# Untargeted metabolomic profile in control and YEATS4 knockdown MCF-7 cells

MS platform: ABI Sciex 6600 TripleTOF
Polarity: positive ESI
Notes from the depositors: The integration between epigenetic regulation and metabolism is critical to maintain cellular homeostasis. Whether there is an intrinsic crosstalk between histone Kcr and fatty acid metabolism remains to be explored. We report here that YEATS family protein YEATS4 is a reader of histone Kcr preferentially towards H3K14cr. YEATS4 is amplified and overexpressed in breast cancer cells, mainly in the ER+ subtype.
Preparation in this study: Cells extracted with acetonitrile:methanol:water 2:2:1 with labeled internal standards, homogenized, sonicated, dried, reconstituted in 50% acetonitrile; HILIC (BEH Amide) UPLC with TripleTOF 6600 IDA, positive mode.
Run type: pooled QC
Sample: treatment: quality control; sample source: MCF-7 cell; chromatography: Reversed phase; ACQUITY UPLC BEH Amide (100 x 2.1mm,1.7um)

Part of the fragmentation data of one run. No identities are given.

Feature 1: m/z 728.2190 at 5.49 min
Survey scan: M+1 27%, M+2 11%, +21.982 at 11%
[728.2202, 142]
[609.1499, 41]
[587.1771, 153]
[446.1274, 999]
[305.0838, 76]
[164.0321, 63]

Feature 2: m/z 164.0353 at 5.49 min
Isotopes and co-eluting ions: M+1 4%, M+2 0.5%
[62.9847, 999]

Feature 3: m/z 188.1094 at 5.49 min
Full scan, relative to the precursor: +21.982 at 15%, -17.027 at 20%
[130.0520, 116]
[84.0462, 999]
[62.9824, 44]

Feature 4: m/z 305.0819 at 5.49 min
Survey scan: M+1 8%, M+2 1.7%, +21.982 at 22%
[164.0357, 999]
[120.0078, 289]
[62.9836, 53]

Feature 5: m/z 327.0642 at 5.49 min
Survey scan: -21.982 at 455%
[239.0092, 165]
[164.0357, 754]
[159.9984, 114]
[141.9896, 999]
[120.0093, 208]
[118.9984, 60]

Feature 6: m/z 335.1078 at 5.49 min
[335.1072, 999]
[317.0903, 110]
[316.1350, 9]
[257.0176, 9]
[255.0073, 9]
[245.0655, 9]
[239.0201, 9]
[232.0665, 8]
[231.0358, 9]
[228.1122, 8]
[225.8847, 8]
[222.7652, 8]
[221.7993, 8]
[220.2094, 8]
[216.7507, 8]
[215.0492, 8]
[214.9008, 8]
[203.0617, 114]
[201.9957, 9]
[194.0323, 9]
[189.0223, 37]
[185.0438, 9]
[173.0498, 9]
[164.0357, 19]
[159.9984, 28]
[155.0299, 19]
[144.9302, 19]
[141.9913, 128]
[130.9607, 9]
[129.9334, 9]
[128.9612, 28]
[120.0016, 9]
[118.9938, 9]
[117.9964, 9]
[112.9661, 9]
[106.8930, 9]

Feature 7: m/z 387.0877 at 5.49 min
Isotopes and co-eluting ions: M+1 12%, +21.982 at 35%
[164.0339, 999]
[120.0063, 137]

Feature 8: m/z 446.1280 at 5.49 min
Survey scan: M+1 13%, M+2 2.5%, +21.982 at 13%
[305.0838, 174]
[164.0357, 999]
[120.0063, 67]

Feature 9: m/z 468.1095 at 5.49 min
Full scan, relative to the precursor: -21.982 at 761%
[380.0502, 57]
[354.0370, 71]
[345.9629, 57]
[336.0237, 509]
[327.0625, 162]
[305.0838, 124]
[283.0343, 344]
[257.0221, 43]
[239.0071, 411]
[164.0375, 999]
[141.9929, 71]
[128.9612, 43]
[120.0063, 57]

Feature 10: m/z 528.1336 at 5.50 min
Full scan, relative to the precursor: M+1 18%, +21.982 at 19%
[446.1245, 692]
[387.0963, 197]
[336.0289, 54]
[305.0814, 948]
[164.0357, 999]
[120.0093, 56]

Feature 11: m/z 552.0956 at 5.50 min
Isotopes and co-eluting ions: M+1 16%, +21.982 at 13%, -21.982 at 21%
[512.0773, 57]
[490.1013, 767]
[446.0681, 669]
[427.9714, 85]
[420.0395, 113]
[411.0441, 605]
[410.0901, 57]
[402.0361, 549]
[389.0231, 57]
[388.0868, 85]
[387.0935, 280]
[385.9662, 57]
[367.0185, 57]
[358.0226, 57]
[349.0464, 999]
[345.9655, 57]
[337.0679, 57]
[336.0134, 57]
[323.0313, 57]
[312.0305, 57]
[306.0812, 85]
[305.0764, 382]
[165.0362, 85]
[164.0321, 668]
[128.9564, 405]

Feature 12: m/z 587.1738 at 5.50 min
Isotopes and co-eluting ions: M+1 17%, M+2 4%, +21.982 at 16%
[446.1304, 999]
[305.0814, 240]
[164.0321, 171]

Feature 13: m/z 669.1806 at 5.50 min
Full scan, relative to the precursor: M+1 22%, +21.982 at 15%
[609.1534, 113]
[587.1737, 148]
[446.1304, 999]
[387.0852, 222]
[305.0740, 206]
[164.0321, 215]

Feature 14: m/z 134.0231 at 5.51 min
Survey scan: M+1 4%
[129.0218, 856]
[126.9311, 856]
[123.1330, 856]
[120.9811, 856]
[120.1247, 856]
[116.9985, 856]
[112.9062, 856]
[107.0178, 856]
[90.9677, 856]
[86.8940, 856]
[85.0917, 856]
[83.0659, 856]
[79.1065, 856]
[74.0260, 999]
[72.9201, 856]
[71.0292, 856]
[70.0001, 856]
[65.0434, 856]
[62.9846, 856]
[51.0549, 856]
[49.0083, 856]
[48.0333, 856]
[46.9572, 856]
[44.0193, 856]
[41.9664, 856]

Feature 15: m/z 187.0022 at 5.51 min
[119.9985, 48]
[104.9921, 999]

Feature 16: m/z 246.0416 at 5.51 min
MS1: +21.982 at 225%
[164.0356, 546]
[120.0061, 999]
[62.9835, 581]

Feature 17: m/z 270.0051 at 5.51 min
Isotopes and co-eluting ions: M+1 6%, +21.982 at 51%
[164.0320, 118]
[141.9894, 82]
[128.9579, 999]
[120.0061, 152]
[105.9982, 280]
[104.9950, 549]
[62.9824, 142]

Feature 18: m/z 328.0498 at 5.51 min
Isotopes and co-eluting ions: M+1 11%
[164.0356, 999]
[120.0061, 394]
[62.9824, 84]

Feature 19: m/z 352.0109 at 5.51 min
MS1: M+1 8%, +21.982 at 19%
[164.0356, 103]
[128.9563, 999]
[120.0077, 49]
[105.9982, 53]
[104.9936, 128]

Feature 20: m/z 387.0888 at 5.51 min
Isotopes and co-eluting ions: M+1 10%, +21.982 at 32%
[164.0356, 999]
[120.0061, 123]

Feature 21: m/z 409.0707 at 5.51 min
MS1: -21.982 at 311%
[327.0546, 60]
[321.0211, 60]
[283.0340, 80]
[257.0196, 60]
[245.0587, 100]
[239.0025, 310]
[164.0338, 999]
[141.9894, 273]
[134.0227, 666]
[128.9547, 100]
[120.0061, 163]

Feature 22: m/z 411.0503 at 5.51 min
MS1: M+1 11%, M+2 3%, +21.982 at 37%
[349.0382, 62]
[305.0222, 272]
[260.9935, 78]
[247.0117, 47]
[215.0016, 47]
[165.0415, 539]
[164.0338, 999]
[134.0178, 47]
[128.9563, 726]
[120.0061, 126]
[104.9950, 78]

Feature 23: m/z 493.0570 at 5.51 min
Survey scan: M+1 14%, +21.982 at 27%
[431.0496, 53]
[411.0408, 97]
[387.0295, 71]
[352.0193, 71]
[351.0233, 53]
[349.0434, 391]
[329.0527, 53]
[328.0491, 53]
[323.0159, 53]
[308.0289, 71]
[305.0148, 149]
[263.9876, 71]
[247.0360, 89]
[165.0379, 339]
[164.0374, 999]
[134.0211, 71]
[128.9563, 904]
[120.0061, 53]

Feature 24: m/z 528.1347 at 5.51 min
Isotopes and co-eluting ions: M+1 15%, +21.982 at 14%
[504.9116, 51]
[480.9533, 51]
[475.9243, 51]
[446.8753, 51]
[446.1240, 578]
[417.1063, 51]
[402.1203, 51]
[398.9533, 51]
[387.0931, 269]
[380.0471, 51]
[349.0487, 76]
[341.8994, 76]
[340.9022, 51]
[336.0414, 51]
[331.9782, 51]
[327.0597, 51]
[322.0013, 51]
[316.9398, 51]
[305.0835, 771]
[292.9767, 101]
[283.0435, 76]
[276.0718, 51]
[269.0050, 51]
[246.0408, 51]
[186.9968, 51]
[165.0379, 76]
[164.0338, 999]
[128.9579, 468]
[120.0046, 51]

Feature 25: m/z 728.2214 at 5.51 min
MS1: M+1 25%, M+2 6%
[728.2271, 348]
[683.9722, 348]
[667.9467, 348]
[639.9485, 522]
[623.8887, 348]
[612.9221, 348]
[606.0420, 348]
[601.9664, 697]
[586.9280, 348]
[585.9410, 697]
[563.9674, 522]
[562.9633, 348]
[557.9395, 348]
[545.9019, 348]
[541.9000, 348]
[519.9717, 697]
[511.8988, 174]
[504.9085, 522]
[503.9584, 174]
[492.9330, 174]
[481.9524, 348]
[480.9502, 522]
[446.1389, 999]
[438.9283, 348]
[437.8896, 174]
[398.9364, 697]
[316.9348, 348]
[308.0092, 174]
[305.0958, 348]
[292.9719, 174]
[269.0073, 174]
[268.0171, 174]
[234.9203, 348]
[164.0374, 697]
[134.0211, 522]
[128.9579, 522]

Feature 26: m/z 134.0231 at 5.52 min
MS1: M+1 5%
[120.0724, 999]
[107.0499, 999]
[106.0692, 999]
[105.9389, 999]
[100.9099, 999]
[97.0746, 999]
[94.9977, 999]
[94.0904, 999]
[92.0810, 999]
[87.9492, 999]
[86.9058, 999]
[79.9851, 999]
[72.9057, 999]
[72.0228, 999]
[67.9275, 999]
[63.9598, 999]
[62.0711, 999]
[59.9950, 999]
[50.0050, 999]
[45.0217, 999]

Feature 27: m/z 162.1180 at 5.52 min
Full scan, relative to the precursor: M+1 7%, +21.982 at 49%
[162.1189, 162]
[103.0414, 669]
[102.0921, 545]
[85.0308, 999]
[60.0822, 914]
[59.0744, 140]
[58.0656, 161]
[57.0346, 255]
[44.0491, 58]
[43.0190, 767]

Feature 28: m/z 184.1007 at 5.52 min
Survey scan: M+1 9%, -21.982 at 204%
[184.1043, 71]
[162.1225, 142]
[143.0565, 61]
[139.1187, 61]
[138.9083, 61]
[129.9830, 61]
[128.9579, 61]
[125.9861, 61]
[125.0225, 213]
[124.1128, 61]
[123.0193, 71]
[122.0998, 61]
[117.1308, 61]
[114.0275, 61]
[112.8928, 61]
[111.0148, 71]
[109.0541, 71]
[103.0429, 213]
[102.0921, 999]
[100.9847, 71]
[96.9611, 71]
[95.9315, 71]
[86.1019, 71]
[85.0308, 457]
[82.9981, 142]
[82.0992, 61]
[80.9761, 61]
[80.8724, 61]
[71.0754, 71]
[60.0822, 213]
[59.0755, 142]
[58.0656, 213]
[57.0410, 71]
[49.9583, 71]
[45.9258, 61]
[45.0349, 71]

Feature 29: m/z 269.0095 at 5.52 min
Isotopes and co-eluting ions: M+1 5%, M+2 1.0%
[104.9950, 999]

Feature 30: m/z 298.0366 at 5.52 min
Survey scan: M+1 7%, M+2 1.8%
[134.0227, 999]
[104.9950, 429]

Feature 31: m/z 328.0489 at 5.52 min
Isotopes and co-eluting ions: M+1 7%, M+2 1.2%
[164.0356, 999]
[120.0062, 397]
[62.9824, 100]

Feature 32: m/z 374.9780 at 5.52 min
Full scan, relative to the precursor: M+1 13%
[128.9563, 999]

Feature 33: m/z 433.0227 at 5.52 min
[269.0074, 44]
[187.0007, 755]
[104.9950, 999]

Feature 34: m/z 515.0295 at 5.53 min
[269.0097, 999]
[187.0026, 792]
[104.9950, 192]

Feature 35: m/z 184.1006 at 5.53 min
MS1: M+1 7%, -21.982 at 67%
[147.0647, 158]
[138.9763, 135]
[138.1789, 135]
[135.1511, 135]
[134.8718, 135]
[131.1553, 135]
[129.0027, 135]
[128.0579, 135]
[127.8481, 135]
[125.0274, 789]
[124.0315, 158]
[123.0100, 135]
[121.0338, 135]
[120.0448, 135]
[118.0147, 135]
[109.8717, 135]
[109.0527, 158]
[102.0950, 999]
[83.0046, 158]
[81.8664, 135]
[80.9762, 135]
[77.0674, 135]
[75.0866, 135]
[74.1010, 158]
[72.9298, 135]
[72.0742, 135]
[66.0321, 135]
[65.0400, 135]
[64.0105, 135]
[59.0745, 473]
[58.0721, 158]
[57.9415, 135]
[51.0801, 158]
[43.9848, 135]
[41.9473, 135]
[40.9502, 135]

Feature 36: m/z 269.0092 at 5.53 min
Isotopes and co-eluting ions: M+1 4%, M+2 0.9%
[104.9951, 999]

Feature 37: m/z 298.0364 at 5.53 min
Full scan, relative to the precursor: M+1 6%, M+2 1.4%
[134.0212, 999]
[104.9951, 709]

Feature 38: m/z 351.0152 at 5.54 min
[187.0028, 108]
[104.9951, 999]

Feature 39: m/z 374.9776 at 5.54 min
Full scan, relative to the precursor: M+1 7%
[128.9580, 999]
[104.9951, 110]

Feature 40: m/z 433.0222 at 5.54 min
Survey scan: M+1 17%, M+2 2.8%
[269.0052, 49]
[187.0009, 890]
[104.9951, 999]
